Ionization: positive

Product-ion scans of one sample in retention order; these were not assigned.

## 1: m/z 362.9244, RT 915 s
strong (>30%): 225.0530 226.9511
medium (5-30%): 195.1373 203.0990 225.0756 226.0136 227.9093 227.9546 247.8941 250.8602 294.8714 300.0753 305.1642 325.2102

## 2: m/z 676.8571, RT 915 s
strong (>30%): 200.9507 200.9542 225.0540 226.9503 336.9199 336.9330 404.9143 472.9025
medium (5-30%): 265.0440 361.0285 362.9256 379.3310 495.2598 495.2947

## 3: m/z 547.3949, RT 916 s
strong (>30%): 226.9505 305.1387
medium (5-30%): 225.0552 225.0670 226.9828 305.1716 306.1404 318.7899 323.1450 325.0088 336.8015 398.8333 478.9350 522.0622

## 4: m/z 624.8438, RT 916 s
strong (>30%): 225.0518 226.9511
medium (5-30%): 216.9201 227.9563 265.0465 336.9221 352.8966 354.8913 362.9232 420.8874 422.8810 430.8976 430.9197 569.3735

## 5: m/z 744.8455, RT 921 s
strong (>30%): 200.9537 226.9516
medium (5-30%): 225.0530 242.9229 336.9274 361.0240 362.9239 379.0129 414.9621 430.9137 472.8968 518.9868 540.8870 608.8720

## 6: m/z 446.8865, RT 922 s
strong (>30%): 225.0517 226.9489 226.9568 242.9274 243.9349 320.9167 402.2096
medium (5-30%): 243.9667 265.1647 296.1819 310.8584 371.9886 413.2817 422.8689

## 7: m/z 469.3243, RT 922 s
strong (>30%): 245.1183
medium (5-30%): 200.9505 216.9244 216.9505 225.0500 226.9457 246.1242 247.1341 283.1719 283.1852 469.3271
weak (<5%): 226.8864 284.1820 467.2578

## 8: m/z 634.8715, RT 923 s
strong (>30%): 225.0551 226.9516 362.9268 430.9138
medium (5-30%): 226.0525 226.9679 226.9820 226.9864 294.9387 327.0142 361.0281 363.9429 430.9349 498.9026

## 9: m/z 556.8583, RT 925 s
strong (>30%): 225.0538 226.9506
medium (5-30%): 216.9246 220.9357 232.9027 284.9541 352.8994 353.9041 354.8943 362.9285 371.2210 371.2278 424.8974 486.9122

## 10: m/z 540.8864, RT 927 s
strong (>30%): 226.9513 336.9243
medium (5-30%): 200.9540 200.9677 216.9219 225.0531 267.1000 267.1083 327.2029 335.0223 336.9519 379.0324 404.9071 472.9044

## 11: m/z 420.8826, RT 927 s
strong (>30%): 216.9227 226.9503
medium (5-30%): 210.9775 217.0259 218.9130 225.0542 226.9816 239.1616 283.0503 345.9822 353.0625 355.0142 419.2162 419.2527

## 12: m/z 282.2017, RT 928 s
strong (>30%): 202.0525 220.0606 250.1775 250.1992 251.1877 280.0886
medium (5-30%): 205.0672 217.0507 226.0504 227.1335 232.1744 248.1038 265.1946 282.2010

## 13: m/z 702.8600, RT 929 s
strong (>30%): 226.9510 430.9117
medium (5-30%): 225.0516 267.0977 361.0285 362.9254 430.9434 431.9134 431.9384 498.8922 498.9146 564.9863 566.8864
weak (<5%): 242.9240

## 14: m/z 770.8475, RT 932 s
strong (>30%): 226.9510
medium (5-30%): 225.0563 226.9679 336.9355 361.0321 362.9279 430.9133 498.8961 566.8875 634.8770
weak (<5%): 242.9237 362.9463 378.9112 446.8876

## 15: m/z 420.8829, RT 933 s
strong (>30%): 216.9216 218.9189 226.9497
medium (5-30%): 198.9559 216.9673 225.0414 226.0513 239.1529 282.0313 319.9835 363.2453 379.0248 380.0298 403.3036

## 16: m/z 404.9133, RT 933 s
strong (>30%): 200.9528 225.0512 272.9450
medium (5-30%): 195.0838 195.1232 198.0219 200.9712 226.0550 226.9657 250.1721 267.0951 275.9445 290.9129 306.8807

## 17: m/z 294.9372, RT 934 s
strong (>30%): 225.0520 226.9503
medium (5-30%): 195.8950 195.9228 203.0718 203.0903 203.1077 204.0753 221.1123 225.0710 227.1935 252.9473 293.1862 293.2858

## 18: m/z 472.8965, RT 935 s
strong (>30%): 200.9544 226.9529
medium (5-30%): 225.0546 226.8992 226.9328 242.9267 247.1114 267.1028 293.0431 336.9642 361.0327 379.0161 407.0152 414.2671

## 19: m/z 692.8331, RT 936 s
strong (>30%): 226.9535 420.8846 430.9111
medium (5-30%): 216.9159 216.9280 225.0525 226.9694 242.9214 247.0333 288.9243 361.0292 362.9291 420.8629 469.3275

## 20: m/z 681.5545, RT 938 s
strong (>30%): 226.9537 681.5608
medium (5-30%): 200.9524 225.0559 288.9148 362.9256 381.3478 430.9106 439.1953 495.2658 496.2672 544.9073 663.4622 664.4468

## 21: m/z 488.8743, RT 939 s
strong (>30%): 216.9271 225.0557 226.9516
medium (5-30%): 200.9527 218.9199 226.9743 232.9120 267.1026 288.9179 315.0216 327.0112 391.3409 394.9908 424.0817

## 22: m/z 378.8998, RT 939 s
strong (>30%): 195.1209 196.1253 226.8963 232.0792 252.8896 265.8614 267.0919 329.2809
medium (5-30%): 197.9099 199.1133 216.9763 229.9359 234.9584 337.9935

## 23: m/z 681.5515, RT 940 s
strong (>30%): 226.9505 303.2304 681.5598
medium (5-30%): 198.9588 216.9203 225.0553 288.9227 304.2288 362.9303 379.3342 381.3418 439.2048 495.2764 663.4609

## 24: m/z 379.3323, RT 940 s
strong (>30%): 195.1262 203.0712 204.0815 208.8862 218.8677 242.9268 243.9404 244.9050 296.9294 337.9807 377.3183 379.3367
medium (5-30%): 225.8860 248.0797

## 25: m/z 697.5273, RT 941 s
strong (>30%): 226.9503 697.5299
medium (5-30%): 198.9558 220.9342 225.0558 242.9308 288.9201 294.9388 361.0268 362.9184 422.8797 424.8916 430.9200 518.9139

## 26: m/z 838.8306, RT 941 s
strong (>30%): 226.9502
medium (5-30%): 225.0541 226.9802 242.9157 294.9379 361.0214 361.0362 362.9245 430.9142 498.9139 566.8860 634.8673 702.8649 770.8493

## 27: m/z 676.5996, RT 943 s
strong (>30%): 379.3350 380.3396
medium (5-30%): 200.9523 226.9518 379.3802 381.3483
weak (<5%): 253.1953 295.2387 309.2587 336.9260 362.9219 404.9125 472.9003 608.8759

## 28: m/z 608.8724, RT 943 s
strong (>30%): 200.9532 225.0512 226.9513 336.9277
medium (5-30%): 203.0604 216.9205 247.0329 288.9256 320.0583 361.0230 362.9278 404.9160 430.9052 472.8995

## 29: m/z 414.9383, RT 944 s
strong (>30%): 226.9512 413.2690
medium (5-30%): 195.0846 210.9730 236.0719 301.1460 345.0768 353.2782 387.9757 387.9919 395.3974 396.4336 413.2931 413.3816

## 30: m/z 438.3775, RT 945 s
strong (>30%): 239.1490
medium (5-30%): 225.0540 226.9521 232.9078 239.1773 240.1482 254.8694 270.9466 301.2273 301.9610 319.0532 325.0136 326.0168 371.1679
